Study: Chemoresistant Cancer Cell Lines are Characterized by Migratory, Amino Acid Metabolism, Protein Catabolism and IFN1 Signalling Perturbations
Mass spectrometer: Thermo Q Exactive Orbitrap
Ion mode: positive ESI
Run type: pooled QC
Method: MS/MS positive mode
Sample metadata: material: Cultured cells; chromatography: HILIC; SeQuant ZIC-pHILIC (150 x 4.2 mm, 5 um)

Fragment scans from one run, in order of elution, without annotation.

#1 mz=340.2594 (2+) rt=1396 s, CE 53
peak_mz:
100.1122,182.1538,210.1490,213.1779,227.1753,276.7276,277.2294,340.2593,343.3065,452.3597
relative abundance:
91,28,57,24,36,85,27,100,46,28

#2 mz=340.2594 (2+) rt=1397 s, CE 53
peak_mz:
100.1123,182.1540,210.1490,213.1781,227.1754,276.7278,277.2292,340.2594,343.3069,452.3595
relative abundance:
100,36,53,32,34,92,34,99,42,27

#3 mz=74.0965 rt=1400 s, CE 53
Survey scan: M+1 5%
peak_mz:
74.0965
relative abundance:
100

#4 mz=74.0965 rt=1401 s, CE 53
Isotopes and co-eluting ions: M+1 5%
peak_mz:
74.0965
relative abundance:
100

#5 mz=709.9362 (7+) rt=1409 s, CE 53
peak_mz:
655.5485,655.7459,655.9492,656.1467,807.4159,807.5786,810.4250,810.9199,830.9084,831.4080
relative abundance:
100,66,85,53,57,54,59,87,93,49

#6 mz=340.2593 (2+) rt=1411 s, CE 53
peak_mz:
55.0545,100.1123,182.1539,210.1490,213.1781,227.1753,276.7279,277.2296,340.2594,343.3067
relative abundance:
29,100,30,49,27,35,72,29,98,40

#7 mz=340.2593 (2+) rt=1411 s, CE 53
peak_mz:
55.0545,100.1122,182.1540,210.1491,213.1779,227.1753,276.7277,277.2287,340.2596,343.3067
relative abundance:
26,100,32,49,30,35,75,30,88,43

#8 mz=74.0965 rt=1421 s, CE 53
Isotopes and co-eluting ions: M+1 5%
peak_mz:
74.0965
relative abundance:
100

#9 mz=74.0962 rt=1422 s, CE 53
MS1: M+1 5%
peak_mz:
58.0653,74.0965
relative abundance:
1,100

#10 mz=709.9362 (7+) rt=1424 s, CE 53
peak_mz:
655.5459,655.7485,655.9504,656.1489,661.5447,707.5070,810.5882,810.7533,810.9172,831.4150
relative abundance:
68,55,75,57,44,60,85,100,58,58

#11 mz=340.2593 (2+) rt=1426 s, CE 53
peak_mz:
55.0545,100.1123,182.1540,209.1648,210.1491,227.1754,276.7279,277.2289,340.2594,343.3066
relative abundance:
34,98,32,25,51,28,77,24,100,41

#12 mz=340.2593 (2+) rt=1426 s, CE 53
peak_mz:
55.0544,100.1122,182.1539,209.1647,210.1490,227.1753,276.7277,277.2294,340.2591,343.3064
relative abundance:
34,100,33,28,56,39,84,28,92,47

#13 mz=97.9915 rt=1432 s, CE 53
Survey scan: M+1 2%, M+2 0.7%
peak_mz:
56.9650,63.9288,80.9314,81.0448,97.9916
relative abundance:
100,3,5,4,7

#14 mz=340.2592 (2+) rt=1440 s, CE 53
peak_mz:
55.0545,100.1122,182.1541,210.1490,213.1780,227.1752,276.7277,277.2287,340.2594,343.3063
relative abundance:
31,100,31,61,30,37,72,30,99,43

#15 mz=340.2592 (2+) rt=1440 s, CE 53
peak_mz:
55.0545,100.1122,182.1537,210.1489,227.1758,276.7279,277.2298,340.2592,343.3065,452.3590
relative abundance:
32,95,27,61,43,78,34,100,52,27

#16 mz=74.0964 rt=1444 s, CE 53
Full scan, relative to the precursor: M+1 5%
peak_mz:
74.0965
relative abundance:
100

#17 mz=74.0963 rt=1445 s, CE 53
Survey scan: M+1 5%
peak_mz:
58.0654,74.0965
relative abundance:
1,100

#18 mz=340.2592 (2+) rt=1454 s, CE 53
peak_mz:
55.0545,100.1122,182.1540,210.1489,213.1780,227.1754,276.7276,277.2298,340.2589,343.3069
relative abundance:
42,100,31,55,26,26,63,31,94,46

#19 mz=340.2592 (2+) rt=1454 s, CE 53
peak_mz:
55.0545,100.1122,182.1534,210.1493,227.1750,276.7278,277.2293,340.2596,343.3069,452.3606
relative abundance:
45,100,27,52,39,79,32,96,43,26

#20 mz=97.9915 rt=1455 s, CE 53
peak_mz:
56.9650,63.9288,80.9315,81.0447,97.9915
relative abundance:
100,4,6,4,6

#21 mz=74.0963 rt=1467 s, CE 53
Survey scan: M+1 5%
peak_mz:
74.0965
relative abundance:
100

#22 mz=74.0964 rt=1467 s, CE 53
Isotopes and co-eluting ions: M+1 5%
peak_mz:
58.0652,74.0965
relative abundance:
1,100

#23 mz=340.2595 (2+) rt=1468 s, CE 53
peak_mz:
55.0545,100.1122,182.1544,209.1648,210.1491,213.1778,276.7276,340.2594,343.3063,452.3600
relative abundance:
35,100,30,27,50,25,74,93,43,24

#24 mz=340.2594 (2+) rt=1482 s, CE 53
peak_mz:
55.0544,100.1122,163.6439,182.1541,210.1494,227.1747,276.7274,340.2596,343.3069,452.3586
relative abundance:
41,97,28,30,48,25,84,100,51,28

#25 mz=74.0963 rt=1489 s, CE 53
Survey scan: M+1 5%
peak_mz:
74.0965
relative abundance:
100

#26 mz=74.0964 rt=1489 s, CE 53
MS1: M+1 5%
peak_mz:
58.0653,74.0965
relative abundance:
1,100

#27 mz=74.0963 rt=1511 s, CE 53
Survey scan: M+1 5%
peak_mz:
74.0965
relative abundance:
100

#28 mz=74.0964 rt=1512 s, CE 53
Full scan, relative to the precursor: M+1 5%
peak_mz:
58.0654,74.0965
relative abundance:
1,100

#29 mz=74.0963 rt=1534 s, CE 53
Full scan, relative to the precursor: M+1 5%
peak_mz:
74.0965
relative abundance:
100

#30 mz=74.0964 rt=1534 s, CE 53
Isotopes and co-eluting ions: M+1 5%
peak_mz:
58.0653,74.0965
relative abundance:
1,100

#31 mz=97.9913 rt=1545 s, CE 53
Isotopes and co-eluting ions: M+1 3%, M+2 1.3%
peak_mz:
56.9650,63.9287,79.9474,80.9314,81.0448,97.9915
relative abundance:
100,7,6,16,5,6

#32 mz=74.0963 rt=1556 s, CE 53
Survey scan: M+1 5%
peak_mz:
56.9649,74.0965
relative abundance:
1,100

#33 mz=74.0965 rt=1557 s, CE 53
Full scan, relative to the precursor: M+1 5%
peak_mz:
58.0653,74.0965
relative abundance:
1,100

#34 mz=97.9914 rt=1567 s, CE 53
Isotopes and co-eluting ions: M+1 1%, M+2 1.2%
peak_mz:
56.9650,63.9287,79.9473,80.9314,81.0447,97.9915
relative abundance:
100,10,6,17,4,7

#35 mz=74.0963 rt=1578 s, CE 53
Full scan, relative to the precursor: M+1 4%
peak_mz:
56.9650,74.0965
relative abundance:
1,100

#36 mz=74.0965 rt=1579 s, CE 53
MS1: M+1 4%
peak_mz:
58.0653,74.0965
relative abundance:
1,100

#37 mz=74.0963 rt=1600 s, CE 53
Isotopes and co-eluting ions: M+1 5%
peak_mz:
74.0601,74.0965
relative abundance:
1,100

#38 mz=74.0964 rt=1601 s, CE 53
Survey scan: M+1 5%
peak_mz:
56.9649,58.0653,74.0965
relative abundance:
1,1,100

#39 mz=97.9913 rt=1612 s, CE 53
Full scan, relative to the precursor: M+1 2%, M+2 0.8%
peak_mz:
56.9650,63.9287,79.9474,80.9314,81.0448,97.9914
relative abundance:
100,9,6,14,6,7

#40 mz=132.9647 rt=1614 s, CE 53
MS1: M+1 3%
peak_mz:
62.9292,64.9274,72.0809,86.0965,91.9382,105.9537,109.9488,121.9662,123.9644,132.9648
relative abundance:
15,100,5,33,32,7,49,5,29,65

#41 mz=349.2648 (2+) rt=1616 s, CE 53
peak_mz:
55.0545,100.1122,182.1538,210.1489,213.1782,276.7279,277.2302,340.2589,343.3060,349.2648
relative abundance:
32,100,36,66,38,89,39,93,55,62

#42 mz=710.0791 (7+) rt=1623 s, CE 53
peak_mz:
655.7504,656.3376,707.6469,789.4295,810.5859,810.9308,811.0812,826.6810,830.9083,1649.6362
relative abundance:
100,54,79,44,79,51,63,46,74,44

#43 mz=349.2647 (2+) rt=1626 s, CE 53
peak_mz:
55.0545,100.1122,182.1541,210.1491,227.1754,276.7278,340.2592,340.7608,343.3067,349.2646
relative abundance:
34,100,28,53,31,91,79,38,48,35

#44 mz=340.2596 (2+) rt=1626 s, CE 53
peak_mz:
100.1122,182.1539,210.1489,213.1781,227.1753,276.7278,277.2291,340.2594,343.3066,452.3592
relative abundance:
100,34,61,29,35,81,29,94,50,26

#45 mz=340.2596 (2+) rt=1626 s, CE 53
peak_mz:
100.1122,182.1540,210.1489,213.1779,227.1753,276.7277,277.2295,340.2593,343.3065,452.3596
relative abundance:
100,33,56,28,33,85,32,92,41,27

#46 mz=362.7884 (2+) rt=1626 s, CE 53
peak_mz:
100.1123,182.1539,209.1650,210.1490,276.7279,340.2595,340.7610,343.3065,679.5108,680.5139
relative abundance:
83,25,39,62,31,100,38,25,94,41

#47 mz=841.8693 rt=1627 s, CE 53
peak_mz:
456.8453,594.6849,646.7003,678.3214,776.2971,786.7228,794.4035,795.4003,809.7736,829.6692
relative abundance:
48,43,42,54,57,52,100,70,57,63

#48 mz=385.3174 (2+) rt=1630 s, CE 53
peak_mz:
55.0545,83.0857,100.1123,209.1649,210.1490,340.2595,340.7611,343.3064,679.5107,680.5135
relative abundance:
19,14,54,26,36,72,32,15,100,40

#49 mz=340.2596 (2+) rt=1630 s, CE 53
peak_mz:
100.1123,182.1540,210.1491,213.1779,227.1754,276.7278,277.2293,340.2594,343.3067,452.3600
relative abundance:
100,31,51,27,31,70,31,63,46,25

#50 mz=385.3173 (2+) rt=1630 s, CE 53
peak_mz:
55.0545,100.1122,182.1540,209.1650,210.1490,340.2593,340.7608,343.3065,679.5106,680.5140
relative abundance:
17,58,13,30,46,78,36,17,100,51

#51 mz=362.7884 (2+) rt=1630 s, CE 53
peak_mz:
100.1122,182.1540,209.1649,210.1491,276.7276,340.2594,340.7608,343.3065,679.5105,680.5130
relative abundance:
91,26,40,65,36,100,48,29,100,54

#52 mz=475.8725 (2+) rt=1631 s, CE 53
peak_mz:
100.1122,182.1539,209.1648,210.1489,343.3064,444.3382,453.3437,453.8452,454.3464,569.4739
relative abundance:
38,14,15,32,13,16,100,58,15,10

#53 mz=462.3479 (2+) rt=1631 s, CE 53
peak_mz:
100.1122,182.1540,209.1648,210.1490,343.3062,389.8111,453.3437,453.8449,454.3475,462.3482
relative abundance:
74,22,22,54,20,22,100,60,24,31

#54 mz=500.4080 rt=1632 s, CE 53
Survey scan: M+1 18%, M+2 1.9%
peak_mz:
100.1122,101.1155,209.1648,210.1487,210.1683,211.1523,436.3358,453.3435,454.3463,455.3491
relative abundance:
21,6,11,11,9,9,10,9,100,21

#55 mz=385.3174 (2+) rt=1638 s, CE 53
peak_mz:
55.0545,100.1122,182.1538,209.1649,210.1491,340.2593,340.7608,343.3062,679.5109,680.5142
relative abundance:
21,60,13,33,51,74,41,17,100,52

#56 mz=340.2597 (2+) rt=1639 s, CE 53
peak_mz:
83.0856,100.1122,182.1540,209.1648,210.1490,227.1751,276.7278,277.2292,340.2593,343.3065
relative abundance:
21,100,31,21,50,32,52,49,44,38

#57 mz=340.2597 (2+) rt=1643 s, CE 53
peak_mz:
100.1122,182.1540,210.1491,213.1781,227.1754,276.7278,277.2292,340.2595,343.3066,452.3591
relative abundance:
100,31,50,30,34,76,26,85,48,24

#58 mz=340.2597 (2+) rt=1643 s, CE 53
peak_mz:
100.1122,182.1539,210.1490,213.1781,227.1752,276.7277,277.2293,340.2593,343.3062,452.3593
relative abundance:
100,33,52,24,31,67,27,75,41,25

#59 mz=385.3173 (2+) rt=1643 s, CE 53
peak_mz:
55.0545,100.1122,209.1649,210.1489,227.1754,340.2593,340.7608,343.3062,679.5106,680.5137
relative abundance:
20,55,32,42,13,75,32,17,100,42

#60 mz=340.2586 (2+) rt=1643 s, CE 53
peak_mz:
100.1122,182.1540,210.1489,213.1778,227.1752,276.7277,277.2292,340.2592,343.3065,452.3593
relative abundance:
100,30,52,27,31,71,32,71,41,24

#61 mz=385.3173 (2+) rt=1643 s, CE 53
peak_mz:
55.0545,100.1122,182.1540,209.1649,210.1490,340.2595,340.7610,343.3065,679.5106,680.5135
relative abundance:
17,56,14,30,46,78,31,13,100,47

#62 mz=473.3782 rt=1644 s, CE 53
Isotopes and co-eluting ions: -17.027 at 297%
peak_mz:
100.1122,101.1155,209.1648,210.1488,210.1684,211.1521,212.1546,437.3388,455.3493,456.3522
relative abundance:
17,8,7,6,8,8,6,9,100,18

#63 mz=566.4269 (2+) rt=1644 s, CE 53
peak_mz:
100.1123,209.1641,210.1491,212.0951,435.3326,453.3441,454.3458,521.4061,566.4271,679.5084
relative abundance:
72,45,57,24,22,100,28,41,89,24

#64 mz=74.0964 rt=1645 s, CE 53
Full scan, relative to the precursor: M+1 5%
peak_mz:
74.0965
relative abundance:
100

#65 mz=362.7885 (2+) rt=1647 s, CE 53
peak_mz:
55.0545,100.1122,209.1648,210.1490,340.2594,340.7610,352.2375,352.7404,679.5093,680.5139
relative abundance:
37,100,37,53,67,46,29,38,77,32

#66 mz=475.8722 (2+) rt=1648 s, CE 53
peak_mz:
100.1122,182.1540,209.1649,210.1489,343.3066,389.8116,444.3383,453.3437,453.8452,454.3465
relative abundance:
39,15,13,31,13,12,15,100,52,16

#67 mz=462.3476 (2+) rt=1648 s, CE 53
peak_mz:
100.1122,182.1539,209.1648,210.1489,343.3065,389.8112,453.3435,453.8452,454.3463,462.3482
relative abundance:
63,26,20,47,21,21,100,52,21,22

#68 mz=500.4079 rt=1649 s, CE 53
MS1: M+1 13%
peak_mz:
100.1122,101.1155,209.1648,210.1487,210.1683,211.1522,436.3359,453.3435,454.3462,455.3489
relative abundance:
24,7,13,13,11,11,11,9,100,22

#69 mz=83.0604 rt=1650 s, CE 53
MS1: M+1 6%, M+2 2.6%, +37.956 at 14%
peak_mz:
55.5423,56.0497,63.3734,70.4794,83.0605
relative abundance:
1,5,1,1,100

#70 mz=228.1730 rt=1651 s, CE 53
peak_mz:
55.0544,83.0856,100.1122,101.1154,209.1648,210.1684
relative abundance:
3,5,100,9,23,3

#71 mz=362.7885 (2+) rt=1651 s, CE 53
peak_mz:
55.0545,100.1122,209.1648,210.1490,276.7276,340.2591,340.7603,343.3066,679.5112,680.5133
relative abundance:
39,88,40,56,25,95,40,25,100,44

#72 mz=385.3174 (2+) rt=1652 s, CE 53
peak_mz:
55.0545,100.1122,209.1648,210.1490,276.7275,340.2592,340.7608,343.3064,679.5106,680.5141
relative abundance:
18,51,26,39,12,81,38,13,100,50

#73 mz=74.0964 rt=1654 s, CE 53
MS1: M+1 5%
peak_mz:
74.0964
relative abundance:
100

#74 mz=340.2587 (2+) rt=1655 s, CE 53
peak_mz:
100.1122,182.1539,210.1490,213.1780,227.1752,276.7276,277.2291,340.2592,343.3064,452.3595
relative abundance:
100,32,58,31,33,88,28,93,43,27

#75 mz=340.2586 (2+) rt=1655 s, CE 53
peak_mz:
100.1122,182.1539,209.1647,210.1489,227.1751,276.7276,277.2291,340.2591,343.3062,452.3593
relative abundance:
100,32,22,54,29,57,52,46,41,22

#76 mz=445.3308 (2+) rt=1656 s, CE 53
peak_mz:
89.0599,133.0857,187.8830,189.8811,212.0953,320.3156,321.3197,347.3150,390.7613,399.2495
relative abundance:
40,18,16,17,15,100,18,12,17,13

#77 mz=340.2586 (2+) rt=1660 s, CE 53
peak_mz:
100.1122,182.1540,210.1489,213.1780,227.1753,276.7278,277.2292,340.2592,343.3065,452.3585
relative abundance:
100,28,53,25,29,69,31,74,47,25

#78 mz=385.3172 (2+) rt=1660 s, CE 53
peak_mz:
55.0545,100.1122,182.1542,209.1648,210.1490,340.2594,340.7609,343.3066,679.5105,680.5139
relative abundance:
16,47,10,23,35,70,29,12,100,41

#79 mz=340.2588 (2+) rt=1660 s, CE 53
peak_mz:
100.1122,182.1539,210.1490,213.1779,227.1753,276.7278,277.2291,340.2594,343.3063,452.3592
relative abundance:
100,33,55,24,34,83,32,76,48,23

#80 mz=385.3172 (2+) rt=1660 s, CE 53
peak_mz:
55.0545,100.1122,209.1650,210.1492,340.2594,340.7610,343.3072,679.5107,680.5137,681.5165
relative abundance:
20,50,27,36,67,39,13,100,46,11

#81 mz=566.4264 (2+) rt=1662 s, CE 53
peak_mz:
100.1122,209.1655,210.1489,212.0939,336.2283,435.3332,453.3433,454.3458,521.4036,566.4270
relative abundance:
76,47,54,48,21,24,87,26,31,100

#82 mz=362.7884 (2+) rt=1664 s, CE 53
peak_mz:
55.0545,100.1123,209.1649,210.1492,276.7278,340.2594,340.7607,343.3063,679.5111,680.5143
relative abundance:
29,78,29,53,29,100,38,21,100,45

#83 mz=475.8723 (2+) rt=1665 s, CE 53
peak_mz:
100.1122,182.1540,209.1649,210.1489,343.3062,444.3383,453.3434,453.8450,454.3466,569.4745
relative abundance:
35,15,13,27,11,16,100,53,16,10

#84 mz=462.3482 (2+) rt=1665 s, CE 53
peak_mz:
100.1122,182.1541,209.1648,210.1491,343.3061,389.8116,453.3436,453.8456,454.3465,462.3487
relative abundance:
55,22,17,39,18,15,100,55,17,20

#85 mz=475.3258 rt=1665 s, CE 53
peak_mz:
100.1106,182.1540,209.1649,210.1489,343.3066,389.8116,444.3382,453.3434,453.8452,475.3256
relative abundance:
54,25,21,42,16,22,26,100,54,59

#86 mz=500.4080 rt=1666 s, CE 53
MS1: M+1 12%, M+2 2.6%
peak_mz:
100.1122,101.1155,209.1648,210.1489,210.1685,211.1523,436.3360,453.3433,454.3464,455.3492
relative abundance:
21,6,11,11,9,9,10,9,100,22

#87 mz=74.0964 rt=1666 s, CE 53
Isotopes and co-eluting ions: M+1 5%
peak_mz:
74.0965
relative abundance:
100

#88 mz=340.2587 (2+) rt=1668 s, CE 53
peak_mz:
100.1122,182.1539,210.1490,213.1779,227.1753,276.7277,277.2292,340.2594,343.3065,452.3597
relative abundance:
100,34,60,29,40,88,26,85,51,28

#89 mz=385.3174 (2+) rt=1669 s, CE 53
peak_mz:
55.0545,100.1123,209.1650,210.1491,227.1752,340.2595,340.7607,343.3062,679.5110,680.5144
relative abundance:
21,59,37,55,15,70,38,18,100,48

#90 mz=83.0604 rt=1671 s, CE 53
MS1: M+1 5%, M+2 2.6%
peak_mz:
52.6342,53.7425,54.1109,56.0497,68.3401,77.7085,83.0605
relative abundance:
1,1,1,6,2,2,100

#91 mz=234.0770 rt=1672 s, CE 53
peak_mz:
62.9292,121.9662,151.8611,169.8719,187.8828,192.8875,197.8784,210.8988,211.9020
relative abundance:
78,2,2,7,77,7,2,100,3

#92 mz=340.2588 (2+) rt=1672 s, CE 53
peak_mz:
100.1122,182.1540,210.1490,213.1780,227.1755,276.7277,277.2290,340.2593,343.3064,452.3592
relative abundance:
100,33,60,27,38,89,36,88,48,30

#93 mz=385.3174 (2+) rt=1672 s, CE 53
peak_mz:
55.0545,100.1122,209.1647,210.1490,212.0949,340.2594,340.7608,343.3068,679.5106,680.5137
relative abundance:
16,51,32,40,13,79,28,14,100,44

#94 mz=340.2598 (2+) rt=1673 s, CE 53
peak_mz:
100.1122,182.1540,210.1491,213.1780,227.1753,276.7277,277.2293,340.2595,343.3065,452.3596
relative abundance:
100,32,55,29,38,76,30,77,46,25

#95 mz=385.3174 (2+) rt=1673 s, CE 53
peak_mz:
55.0545,100.1122,182.1540,209.1650,210.1489,212.0951,340.2595,340.7607,679.5107,680.5149
relative abundance:
23,52,17,29,47,21,80,38,100,52

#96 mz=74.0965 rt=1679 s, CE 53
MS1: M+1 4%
peak_mz:
74.0965
relative abundance:
100

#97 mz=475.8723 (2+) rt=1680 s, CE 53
peak_mz:
100.1122,182.1538,209.1647,210.1487,212.0954,343.3066,444.3380,453.3436,453.8457,454.3464
relative abundance:
46,20,17,33,12,13,21,100,48,16

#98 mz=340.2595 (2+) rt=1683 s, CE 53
peak_mz:
100.1122,182.1541,210.1489,213.1780,227.1753,276.7278,277.2292,340.2594,343.3066,452.3597
relative abundance:
100,32,58,31,34,88,34,89,48,28

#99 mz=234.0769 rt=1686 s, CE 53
peak_mz:
62.9292,151.8614,169.8718,187.8829,192.8876,197.8786,210.8988,211.9020
relative abundance:
77,3,7,83,6,3,100,3

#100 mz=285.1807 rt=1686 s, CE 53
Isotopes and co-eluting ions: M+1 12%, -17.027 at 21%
peak_mz:
74.0964,92.0573,161.0966,171.1132,212.0950,239.1382,240.2333,241.1547,249.1840,285.1809
relative abundance:
70,67,100,86,99,65,60,56,90,48

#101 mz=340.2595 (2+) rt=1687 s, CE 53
peak_mz:
100.1122,182.1539,210.1489,213.1779,227.1754,276.7278,277.2292,340.2594,343.3064,452.3597
relative abundance:
100,33,58,31,37,86,30,92,49,28

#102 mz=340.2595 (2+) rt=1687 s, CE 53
peak_mz:
100.1122,182.1538,210.1489,213.1781,227.1752,276.7277,277.2292,340.2593,343.3063,452.3591
relative abundance:
100,30,59,26,35,83,39,96,51,28

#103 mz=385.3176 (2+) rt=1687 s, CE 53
peak_mz:
55.0545,100.1123,209.1647,210.1490,212.0951,340.2597,340.7608,343.3067,679.5104,680.5140
relative abundance:
31,64,30,42,26,75,27,17,100,41

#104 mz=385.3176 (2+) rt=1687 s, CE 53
peak_mz:
55.0545,100.1123,182.1538,209.1649,210.1491,212.0948,340.2592,340.7610,679.5109,680.5143
relative abundance:
25,48,14,28,54,22,71,38,100,53

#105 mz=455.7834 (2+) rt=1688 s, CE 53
peak_mz:
100.1123,101.1155,189.8809,209.1649,210.1488,210.1685,211.1525,337.2300,436.3367,437.3397
relative abundance:
100,31,20,47,46,53,48,19,63,19

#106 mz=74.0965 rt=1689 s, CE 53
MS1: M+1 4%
peak_mz:
74.0965
relative abundance:
100

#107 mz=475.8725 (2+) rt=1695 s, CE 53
peak_mz:
100.1122,182.1542,209.1645,210.1487,212.0953,227.1749,343.3051,453.3439,453.8460,454.3470
relative abundance:
37,18,13,28,16,11,14,100,53,16

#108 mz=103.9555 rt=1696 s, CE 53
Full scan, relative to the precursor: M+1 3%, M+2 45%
peak_mz:
62.9292,103.9559
relative abundance:
100,2

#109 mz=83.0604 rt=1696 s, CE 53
peak_mz:
56.0497,65.7773,68.9512,83.0605
relative abundance:
7,3,3,100

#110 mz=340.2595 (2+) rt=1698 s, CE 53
peak_mz:
100.1122,182.1539,210.1490,213.1779,227.1753,276.7277,277.2290,331.2540,340.2593,343.3064
relative abundance:
100,30,60,33,32,86,27,24,92,48

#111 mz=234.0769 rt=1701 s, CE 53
peak_mz:
62.9292,151.8615,169.8718,187.8828,192.8875,197.8784,210.8987,211.9023
relative abundance:
74,4,7,85,6,3,100,3

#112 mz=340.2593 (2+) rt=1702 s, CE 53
peak_mz:
100.1122,182.1539,210.1488,213.1779,227.1752,276.7277,277.2290,340.2591,343.3065,452.3596
relative abundance:
100,33,56,31,34,77,28,85,43,25

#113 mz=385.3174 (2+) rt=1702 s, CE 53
peak_mz:
55.0544,100.1121,182.1542,209.1649,210.1492,212.0946,340.2590,340.7606,679.5102,680.5140
relative abundance:
23,57,16,36,43,31,77,36,100,40

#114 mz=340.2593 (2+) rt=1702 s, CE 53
peak_mz:
100.1122,182.1540,210.1489,213.1780,227.1750,276.7277,277.2292,340.2592,343.3064,452.3593
relative abundance:
100,29,56,26,34,68,35,83,45,26

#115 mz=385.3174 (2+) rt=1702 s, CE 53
peak_mz:
55.0545,100.1122,209.1647,210.1491,212.0950,227.1756,340.2591,340.7614,679.5100,680.5143
relative abundance:
25,57,32,59,35,14,69,29,100,42

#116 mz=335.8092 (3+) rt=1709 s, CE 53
peak_mz:
187.8830,189.8811,210.8992,212.8971,214.8954,233.9142,235.9129,237.9106,312.7934,335.8091
relative abundance:
22,76,26,95,23,23,100,28,35,62

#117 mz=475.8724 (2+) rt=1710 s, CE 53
peak_mz:
100.1122,182.1541,209.1647,210.1490,212.0951,389.8119,453.3437,453.8454,454.3478,569.4730
relative abundance:
47,19,17,35,18,15,100,53,19,12

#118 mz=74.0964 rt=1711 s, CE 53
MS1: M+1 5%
peak_mz:
74.0965
relative abundance:
100
